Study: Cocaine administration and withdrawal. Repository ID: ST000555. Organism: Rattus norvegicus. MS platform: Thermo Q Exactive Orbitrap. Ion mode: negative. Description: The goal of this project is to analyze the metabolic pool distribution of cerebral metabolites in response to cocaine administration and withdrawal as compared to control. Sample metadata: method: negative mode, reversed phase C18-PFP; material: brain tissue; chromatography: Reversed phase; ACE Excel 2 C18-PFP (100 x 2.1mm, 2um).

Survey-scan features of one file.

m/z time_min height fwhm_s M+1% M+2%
550.4 5.01 6.7e3 4 - -
815.4 5.02 3.2e4 1 39 20
816.3 5.02 1.7e4 3 - -
831.5 5.02 1.1e4 2 - -
786.5 5.02 1.1e4 2 - -
490.3 5.02 1.1e4 3 - -
499.3 5.02 7.4e3 5 - -
485.2 5.02 7.4e3 4 - -
932.4 5.02 7.1e3 9 - -
454.3 5.02 6.9e3 4 - -
965.4 5.02 5.5e3 4 64 -
292.1 5.02 3.3e4 2 - -
257.3 5.02 3.1e4 2 20 -
239.2 5.02 1.8e4 2 - -
513.1 5.02 1.8e4 2 - -
943.4 5.02 1.8e4 2 - -
539.1 5.02 1.7e4 2 - -
596.8 5.02 1.4e4 2 45 -
429.2 5.02 1.4e4 2 - -
921.2 5.02 1.3e4 2 55 -
574.9 5.02 1.1e4 2 - -
700.4 5.02 1.0e4 2 - -
505.0 5.02 9.0e3 1 - -
915.4 5.02 7.5e3 2 - -
840.0 5.02 7.5e3 4 - -
430.3 5.02 7.5e3 3 - -
467.4 5.02 7.2e3 5 - -
528.6 5.02 7.0e3 2 - -
447.2 5.03 2.6e4 2 44 -
538.7 5.03 1.5e4 3 - -
217.2 5.03 1.4e4 2 - -
215.2 5.03 1.1e4 3 - -
557.1 5.03 9.3e3 2 - -
314.3 5.03 7.9e3 2 - -
356.4 5.03 7.6e3 5 - -
836.9 5.03 7.5e3 4 - -
947.7 5.03 6.3e3 2 - -
573.1 5.03 5.9e3 3 - -
487.1 5.03 5.9e3 4 - -
891.0 5.03 5.6e3 3 - -
999.6 5.03 5.5e3 3 - -
227.2 5.04 3.7e4 2 - -
195.0 5.04 3.4e4 2 - -
341.3 5.04 2.6e4 2 - -
449.2 5.04 2.2e4 2 32 -
511.1 5.04 1.3e4 2 - -
619.2 5.04 1.1e4 3 - -
151.1 5.04 7.5e3 5 - -
768.9 5.04 6.4e3 2 - -
848.3 5.04 6.3e3 3 - -
961.2 5.04 5.6e3 4 - -
235.2 5.04 3.2e4 3 - -
299.1 5.04 3.1e4 2 30 -
285.2 5.04 2.7e4 3 - -
298.4 5.04 1.0e4 3 - -
994.1 5.04 8.5e3 2 - -
961.7 5.04 6.2e3 4 - -
733.0 5.04 5.9e3 6 - -
821.5 5.04 5.8e3 6 68 -
818.8 5.04 5.6e3 3 - -
335.2 5.05 1.8e4 4 - -
607.5 5.05 1.8e4 2 33 -
392.8 5.05 1.4e4 2 - -
955.1 5.05 1.1e4 3 - -
531.4 5.05 1.0e4 2 - -
984.3 5.05 9.5e3 4 - -
289.0 5.05 9.4e3 2 - -
914.3 5.05 7.9e3 2 - -
885.0 5.05 7.4e3 3 - -
480.8 5.05 7.2e3 2 - -
537.5 5.05 6.7e3 2 - -
945.2 5.05 6.2e3 2 - -
942.5 5.05 6.1e3 5 - -
840.8 5.05 6.1e3 3 - -
720.4 5.05 5.4e3 6 - -
266.4 5.06 1.0e4 5 - -
673.0 5.06 7.6e3 4 45 -
274.0 5.06 7.4e3 2 - -
373.3 5.06 7.3e3 3 - -
459.4 5.06 6.2e3 3 - -
436.6 5.06 6.1e3 4 - -
206.3 5.06 1.9e4 2 - -
230.2 5.06 1.7e4 2 - -
353.1 5.06 1.6e4 3 - -
829.1 5.06 1.1e4 2 - -
250.8 5.06 1.1e4 6 - -
397.3 5.06 9.8e3 3 - -
566.0 5.06 7.5e3 4 - -
560.5 5.06 6.9e3 5 - -
561.5 5.06 5.5e3 3 - -
595.4 5.06 5.4e3 8 - -
849.3 5.07 3.2e4 3 - -
291.2 5.07 1.5e4 5 - -
633.4 5.07 8.3e3 6 - -
414.6 5.07 7.7e3 9 - -
547.2 5.07 6.8e3 3 - -
913.3 5.07 5.9e3 2 - -
699.3 5.07 5.4e3 7 - -
718.1 5.07 5.4e3 5 - -
361.0 5.08 2.2e4 1 - -
